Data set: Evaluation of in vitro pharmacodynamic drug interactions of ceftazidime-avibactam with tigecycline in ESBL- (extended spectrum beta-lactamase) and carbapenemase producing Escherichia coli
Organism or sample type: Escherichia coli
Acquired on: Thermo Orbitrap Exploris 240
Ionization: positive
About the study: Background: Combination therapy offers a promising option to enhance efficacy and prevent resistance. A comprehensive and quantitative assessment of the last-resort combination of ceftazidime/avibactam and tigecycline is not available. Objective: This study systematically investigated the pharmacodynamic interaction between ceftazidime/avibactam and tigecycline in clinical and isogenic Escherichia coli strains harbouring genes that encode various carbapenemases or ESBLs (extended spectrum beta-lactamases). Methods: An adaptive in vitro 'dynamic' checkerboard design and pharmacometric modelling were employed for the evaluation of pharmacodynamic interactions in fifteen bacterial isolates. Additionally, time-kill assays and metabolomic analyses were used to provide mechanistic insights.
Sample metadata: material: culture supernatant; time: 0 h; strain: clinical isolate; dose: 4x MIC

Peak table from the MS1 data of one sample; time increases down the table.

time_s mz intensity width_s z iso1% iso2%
604 248.1260 1.3e6 8 - - -
604 580.2819 8.7e5 6 1 24 94
604 473.2239 7.9e5 10 - - -
605 269.1130 4.5e6 8 1 15 -
605 537.2185 1.3e6 7 1 26 -
605 478.1929 6.2e5 7 - - -
606 475.2394 1.9e6 18 1 22 -
607 291.0973 5.6e6 8 1 18 -
607 190.1185 3.2e6 7 1 7 -
607 313.0792 7.9e5 8 - - -
608 414.2092 1.5e6 7 1 16 9
608 458.2969 7.8e5 6 - - -
608 304.1500 6.1e5 10 - - -
609 60.0443 7.8e6 4 - - -
609 387.2712 3.9e6 4 - - -
609 385.2555 2.3e6 4 1 24 -
609 87.0551 1.7e6 6 - - -
609 175.1075 1.5e6 10 - - -
609 751.3718 1.4e6 8 1 46 -
609 261.1443 1.3e6 4 - - -
609 263.1058 9.3e5 6 - - -
609 193.1314 8.7e5 6 - - -
609 256.1422 7.6e5 8 - - -
609 515.2566 7.4e5 7 1 23 -
609 260.1239 7.0e5 8 - - -
610 179.1283 1.7e6 11 2 25 -
610 358.2463 1.1e6 7 - - -
610 398.1690 6.2e5 8 - - -
611 88.0392 6.2e6 8 - - -
611 191.1025 3.3e6 9 1 8 -
611 587.2597 3.3e6 7 1 30 -
611 196.0603 8.2e5 7 - - -
611 437.2503 7.6e5 7 - - -
611 410.1553 7.1e5 6 - - -
612 270.1577 3.9e6 14 - - -
612 156.0767 3.8e6 15 1 7 7
612 270.1810 2.6e6 13 1 14 -
612 345.2493 2.5e6 7 1 12 -
612 457.2401 2.3e6 8 1 16 -
612 83.0602 1.6e6 7 - - -
612 260.1967 9.9e5 22 - - -
612 110.0712 8.5e5 12 - - -
612 389.2504 8.3e5 7 - - -
612 67.2906 6.9e5 13 - - -
612 376.1826 6.5e5 6 - - -
613 384.1874 5.6e6 9 1 17 -
613 251.1500 4.0e6 19 1 18 -
613 568.2718 3.5e6 16 1 32 -
613 525.3389 2.5e6 25 - - -
613 132.0653 2.3e6 130 1 9 -
613 561.7980 1.4e6 8 2 66 -
613 346.0544 1.1e6 6 - - -
613 450.1867 9.5e5 6 1 29 -
613 329.1816 6.7e5 17 - - -
613 147.1126 6.1e5 58 - - -
614 86.0963 7.4e6 46 - - -
614 354.2133 8.2e5 7 - - -
614 513.3135 7.4e5 7 1 22 -
615 70.0650 6.2e6 87 - - -
615 359.2399 6.1e5 11 - - -
616 390.1867 2.1e6 7 1 18 -
616 245.1043 1.3e6 6 - - -
616 484.2033 9.3e5 6 1 30 -
617 272.1350 4.1e6 8 1 11 -
617 412.1840 1.1e6 8 - - -
617 537.2660 9.5e5 9 1 34 -
618 291.1424 1.4e6 14 1 13 -
618 568.2602 1.0e6 5 - - -
618 331.1609 6.4e5 12 - - -
619 269.1516 2.2e6 15 - - -
619 555.2287 1.3e6 7 1 35 -
619 245.1647 6.6e5 9 - - -
620 246.1103 2.1e6 9 - - -
620 516.3134 1.7e6 9 1 33 -
620 269.1728 1.1e6 15 - - -
620 403.2185 8.8e5 18 - - -
620 110.0711 8.2e5 3 - - -
620 112.0868 6.3e5 23 - - -
621 502.2502 3.2e6 6 1 27 -
621 489.2187 2.1e6 8 1 26 -
621 70.0638 1.6e6 10 - - -
621 515.2817 1.3e6 6 1 35 -
621 267.0949 1.3e6 9 1 13 -
621 755.3553 1.1e6 9 1 44 -
621 536.3073 9.9e5 7 1 32 -
621 591.2975 9.7e5 6 1 21 -
621 148.0602 6.2e5 8 - - -
621 61.2787 5.9e5 9 - - -
621 120.0654 6.3e6 21 - - -
621 72.0806 4.6e6 8 - - -
621 578.2660 2.5e6 6 1 22 -
621 120.0806 1.7e6 6 - - -
621 167.0894 8.8e5 251 - - -
621 356.1425 6.8e5 9 - - -
622 118.0861 6.8e6 26 - - -
623 460.3125 6.9e6 8 1 23 3
623 233.9558 1.1e6 6 - - -
623 526.3427 6.5e5 27 - - -
624 256.1654 2.1e6 9 1 15 -
624 475.2395 1.3e6 7 1 21 -
624 604.2815 8.7e5 10 1 36 -
624 361.1715 6.8e5 7 - - -
625 276.1075 3.1e6 6 1 13 -
625 318.1656 9.1e5 8 1 15 -
625 199.0824 6.7e5 6 - - -
626 191.1025 2.0e6 7 - - -
626 323.1842 1.8e6 6 - - -
626 227.6548 1.3e6 16 2 29 -
627 90.0548 5.0e6 7 - - -
627 244.1291 3.4e6 7 - - -
627 258.1560 9.5e5 6 - - -
627 173.0919 8.1e5 12 - - -
627 290.1232 7.7e5 11 1 16 -
627 517.2864 6.8e5 7 1 20 -
628 168.0766 4.5e6 8 1 11 -
628 72.0806 4.0e6 4 - - -
628 586.2824 2.8e6 10 1 25 5
628 428.2864 8.4e5 24 - - -
629 147.0763 2.0e6 4 - - -
629 372.1876 1.1e6 8 - - -
629 485.2350 6.7e5 14 - - -
629 460.2332 6.6e5 8 1 21 -
630 231.0974 4.5e6 6 1 11 -
630 229.1294 1.9e6 8 1 12 -
630 120.0806 1.7e6 14 - - -
630 600.3130 6.2e5 7 1 20 -
631 227.1025 2.8e6 16 1 11 -
631 467.2609 1.5e6 8 1 25 -
631 122.0794 9.9e5 5 - - -
631 230.1497 8.2e5 8 - - -
631 244.1654 6.9e5 9 - - -
632 311.1235 2.9e6 7 1 15 -
633 90.0548 5.5e6 5 - - -
633 293.1129 1.9e6 6 1 17 -
633 203.1025 1.3e6 9 1 11 -
633 230.1133 8.9e5 7 - - -
633 346.1606 6.8e5 7 - - -
633 275.1348 6.0e5 6 - - -
634 147.0763 3.6e6 13 1 5 -
634 581.8135 1.0e6 11 2 65 -
634 556.2719 7.4e5 13 1 30 -
634 104.0705 3.9e6 4 - - -
634 520.2762 8.7e5 18 - - -
634 458.2970 7.1e5 10 1 25 -
634 511.3233 6.9e5 10 1 27 -
636 414.1979 9.4e5 10 1 19 -
636 562.2708 9.4e5 7 - - -
636 359.2650 7.3e5 12 1 20 -
636 358.1719 6.1e5 6 - - -
637 290.2091 1.2e6 5 - - -
638 72.0806 4.5e6 15 - - -
638 120.0806 1.6e6 4 - - -
639 345.2241 1.6e6 10 1 17 -
640 495.2668 6.6e5 6 - - -
641 86.0963 7.1e6 11 - - -
641 118.0861 6.9e6 5 - - -
641 120.0653 6.0e6 21 - - -
641 90.0548 5.3e6 24 - - -
641 150.0581 4.6e6 96 - - -
641 104.0705 4.1e6 11 - - -
642 166.0861 7.6e6 136 - - -
642 84.0806 6.5e5 12 - - -
643 310.1845 7.9e5 14 - - -
644 289.1999 5.5e6 13 1 4 4
644 237.0901 3.5e6 10 1 10 4
644 189.0868 2.3e6 7 - - -
644 203.1500 2.2e6 11 1 13 -
644 323.1841 1.5e6 11 1 12 -
644 70.0638 1.4e6 13 - - -
644 362.1554 1.1e6 7 - - -
644 272.1350 1.1e6 7 - - -
644 612.2979 7.6e5 18 - - -
644 575.3979 7.6e5 10 1 33 -
644 72.0512 7.1e5 23 - - -
645 176.1027 6.3e6 7 1 7 -
645 159.0762 4.9e6 7 1 8 -
645 106.0497 3.7e6 24 - - -
646 376.1709 8.9e5 11 - - -
646 288.2192 6.1e5 11 - - -
647 603.3337 3.5e6 7 1 35 7
647 288.2109 1.7e6 24 - - -
647 372.2367 9.9e5 7 - - -
647 373.2463 7.2e5 8 - - -
647 311.1235 6.1e5 6 - - -
648 72.0806 4.0e6 6 - - -
648 467.2606 7.8e5 9 1 27 -
648 186.6221 6.0e5 13 - - -
650 274.1871 4.6e6 10 1 11 -
650 389.1186 1.1e6 5 - - -
651 330.1768 1.9e6 7 1 17 -
651 428.2611 1.7e6 8 1 28 -
651 359.2396 7.9e5 6 - - -
651 175.1187 7.6e5 16 - - -
651 744.3505 6.1e5 6 1 38 -
652 457.2400 4.9e6 6 1 19 -
652 403.2296 1.4e6 6 1 24 -
652 414.1981 1.1e6 10 1 19 -
653 346.1830 2.1e6 5 1 13 -
653 290.1344 7.2e5 6 - - -
654 148.0558 2.7e6 7 - - -
654 148.0850 1.2e6 7 - - -
655 267.1006 6.6e6 9 1 9 6
655 343.1720 2.2e6 7 1 22 -
655 297.1076 1.3e6 7 - - -
656 345.2240 7.2e6 7 1 14 -
656 218.1245 3.9e6 8 1 9 -
656 153.0770 1.5e6 8 - - -
656 556.3192 1.1e6 10 1 28 -
656 85.0282 1.0e6 8 - - -
657 131.0336 1.4e6 8 - - -
657 290.2094 1.2e6 11 - - -
658 148.0564 3.5e6 7 - - -
658 148.0649 2.1e6 7 - - -
658 148.0660 1.2e6 6 - - -
658 476.2819 1.1e6 7 1 38 -
659 148.0633 3.7e6 9 - - -
659 84.0791 1.9e6 6 - - -
659 148.0360 1.4e6 6 - - -
659 84.0801 1.1e6 5 - - -
659 502.2977 9.8e5 9 1 34 -
659 228.4166 8.2e5 9 - - -
659 295.1779 8.1e5 9 - - -
659 277.1543 8.0e5 4 - - -
659 243.1701 4.9e6 6 1 12 -
659 261.1938 4.2e6 5 - - -
659 129.1021 1.6e6 7 - - -
659 244.1289 1.2e6 6 - - -
659 84.0806 1.2e6 8 - - -
659 282.1786 9.7e5 6 - - -
659 65.0496 8.3e5 6 - - -
660 177.0868 3.1e6 5 - - -
660 519.3857 1.9e6 5 1 25 -
660 428.2611 1.3e6 8 1 31 -
660 416.1773 1.0e6 7 - - -
661 90.0548 4.0e6 4 - - -
661 361.7006 1.1e6 9 2 34 -
661 159.0762 8.0e5 5 - - -
662 376.1711 1.8e6 8 - - -
662 299.0998 1.5e6 18 1 16 -
662 514.2978 1.1e6 8 - - -
662 246.1811 9.2e5 7 - - -
662 456.2086 8.4e5 15 1 31 -
663 345.2493 6.8e6 7 1 20 -
663 528.3133 5.8e6 7 1 24 4
663 343.2337 2.0e6 28 1 19 -
663 415.1932 1.7e6 6 - - -
663 442.2292 7.8e5 8 1 25 -
663 748.3719 7.1e5 7 1 48 -
664 499.2981 4.1e6 7 1 22 -
664 488.3074 1.5e6 7 1 25 -
664 568.2716 8.0e5 17 - - -
665 409.2442 5.4e6 8 1 23 3
665 458.2968 2.6e6 6 1 19 -
665 260.1604 1.8e6 8 1 10 -
665 610.2820 1.5e6 27 1 30 -
665 362.1555 1.4e6 6 1 13 -
665 485.3077 1.1e6 8 1 24 -
665 737.3565 1.0e6 7 1 36 -
665 612.3453 8.4e5 9 - - -
665 388.1712 7.7e5 8 1 25 -
665 584.2666 7.4e5 10 - - -
666 120.0653 4.9e6 10 - - -
666 331.2336 4.0e6 8 1 16 -
666 302.1707 3.5e6 10 1 16 -
666 74.0599 1.8e6 44 - - -
666 189.0868 7.0e5 6 - - -
667 86.0963 6.5e6 73 - - -
667 118.0861 5.8e6 34 - - -
667 319.1397 5.3e6 10 1 17 -
667 90.0548 4.8e6 9 - - -
667 72.0806 3.8e6 9 - - -
667 354.1148 2.5e6 8 1 12 9
668 446.2428 1.6e6 10 1 16 -
668 499.2506 1.3e6 8 1 23 -
668 324.1185 1.1e6 8 1 18 -
668 543.2402 9.7e5 9 1 24 -
668 368.1473 8.0e5 8 - - -
669 412.1712 5.2e6 6 1 21 -
669 618.3235 2.6e6 11 1 34 7
669 446.7351 2.5e6 10 2 43 -
669 120.0806 1.7e6 31 1 15 19
669 343.1609 1.7e6 17 1 15 -
670 190.1185 3.3e6 6 1 9 -
670 106.0497 3.0e6 5 - - -
670 354.1769 8.7e5 7 1 20 -
670 173.0919 8.1e5 7 - - -
671 242.1861 1.8e6 12 - - -
671 389.2392 1.5e6 7 1 20 -
671 390.2113 1.5e6 12 2 42 -
671 201.9837 1.3e6 6 - - -
671 260.1872 8.5e5 6 - - -
672 603.3339 1.7e6 16 1 36 -
672 290.2089 6.5e5 5 - - -
674 289.2000 3.3e6 8 1 7 4
674 375.2235 3.2e6 7 1 21 -
674 274.2123 2.0e6 8 1 18 -
675 376.1712 3.7e6 8 1 17 -
676 201.0868 4.5e6 7 1 11 -
676 72.0806 3.8e6 7 - - -
676 387.1871 1.6e6 12 1 17 -
676 604.2815 1.2e6 8 1 26 -
676 225.1232 9.7e5 12 1 14 -
676 690.4018 8.7e5 7 1 32 -
678 625.3406 5.4e6 8 1 27 6
678 90.0548 4.6e6 10 - - -
678 342.1769 3.8e6 8 1 13 -
678 104.0705 3.1e6 20 - - -
678 313.1742 2.7e6 8 2 25 -
679 207.0974 4.2e6 6 1 8 -
679 317.2180 1.7e6 9 1 14 -
679 189.0869 1.3e6 7 - - -
679 240.0979 9.5e5 6 - - -
679 388.1825 9.0e5 11 1 15 -
679 223.0745 7.5e5 8 - - -
679 665.3606 6.9e5 8 1 32 74
680 375.2059 1.5e6 12 1 23 -
680 584.3394 1.2e6 9 1 30 -
680 330.2021 6.4e5 9 1 21 -
681 106.0497 2.6e6 10 - - -
681 601.3410 1.8e6 7 1 23 -
681 334.1796 1.7e6 7 2 28 -
681 746.3821 1.1e6 8 1 39 13
681 641.3760 9.3e5 16 1 36 -
682 90.0548 4.6e6 11 - - -
682 375.2348 9.3e5 9 1 21 -
682 472.2034 7.3e5 8 1 19 -
682 156.1494 7.0e5 12 - - -
682 255.1339 6.6e5 9 - - -
683 177.0869 1.2e6 7 - - -
683 440.2376 9.8e5 17 2 48 -
683 321.1919 8.6e5 12 2 33 -
684 118.0861 5.5e6 21 - - -
684 72.0806 3.8e6 13 - - -
684 558.3240 2.6e6 7 1 26 -
685 218.1134 2.0e6 7 1 10 -
685 241.0794 1.7e6 7 - - -
685 486.2920 1.5e6 9 1 30 -
685 320.1450 8.4e5 7 - - -
685 70.0650 4.6e6 18 - - -
685 106.0497 2.7e6 22 - - -
685 120.0806 1.7e6 17 - - -
685 237.1346 6.2e5 10 - - -
685 417.2453 6.1e5 15 1 24 -
685 374.1556 6.0e5 7 - - -
687 156.0767 7.7e5 13 - - -
687 408.2222 6.2e5 8 2 50 -
688 260.1871 1.2e6 7 - - -
689 403.2298 4.0e6 8 1 17 -
690 476.2823 5.3e6 6 1 21 4
690 440.1661 1.0e6 6 1 23 -
691 517.2247 7.7e5 9 1 25 -
691 278.1530 7.4e5 11 - - -
691 402.2457 7.3e5 13 1 17 -
692 542.2563 1.9e6 11 1 21 -
692 260.2038 1.8e6 15 1 12 -
692 226.0821 1.7e6 8 1 10 -
692 472.2146 1.2e6 6 1 23 -
692 356.1926 7.8e5 16 - - -
692 259.1289 7.4e5 7 - - -
692 643.3519 6.7e5 7 1 41 -
692 601.7928 6.3e5 9 2 46 -
692 296.1094 6.1e5 7 - - -
693 260.2056 1.7e6 17 1 12 -
693 519.3860 1.6e6 8 1 28 -
694 260.1893 2.2e6 11 - - -
694 485.2349 1.5e6 15 1 17 -
694 602.3248 1.3e6 7 1 38 -
694 253.0852 1.1e6 17 - - -
694 282.1786 9.1e5 13 1 12 -
694 564.2382 7.3e5 9 - - -
694 632.3357 6.1e5 7 1 38 -
695 90.0548 4.5e6 6 - - -
695 597.3346 4.4e6 9 1 28 7
695 242.1862 3.4e6 18 1 12 -
695 261.1938 2.4e6 14 - - -
695 207.0974 2.0e6 8 - - -
695 379.2084 7.6e5 10 1 22 -
695 373.2444 7.0e5 9 1 13 -
695 86.0947 6.2e5 16 - - -
696 554.3039 1.6e6 7 1 25 -
696 294.1670 1.5e6 11 - - -
696 416.1662 7.6e5 8 - - -
697 205.0817 3.0e6 6 1 7 -
697 810.3613 2.2e6 11 1 44 -
697 357.2494 1.1e6 17 - - -
697 352.0629 1.0e6 6 - - -
697 630.2718 8.6e5 7 1 34 -
697 248.1241 6.2e5 10 - - -
697 74.0599 1.7e6 40 - - -
697 84.0806 7.1e5 25 - - -
697 389.2391 6.0e5 10 1 25 -
698 90.0548 4.6e6 10 - - -
698 514.2865 8.8e5 8 1 32 -
699 317.2179 8.2e6 9 1 14 -
699 271.0897 3.9e6 6 1 9 -
699 497.2084 1.6e6 5 1 16 -
699 250.1054 1.3e6 5 - - -
699 287.0638 7.1e5 6 - - -
700 423.2234 6.9e6 7 1 24 3
700 375.2235 4.1e6 6 1 16 -
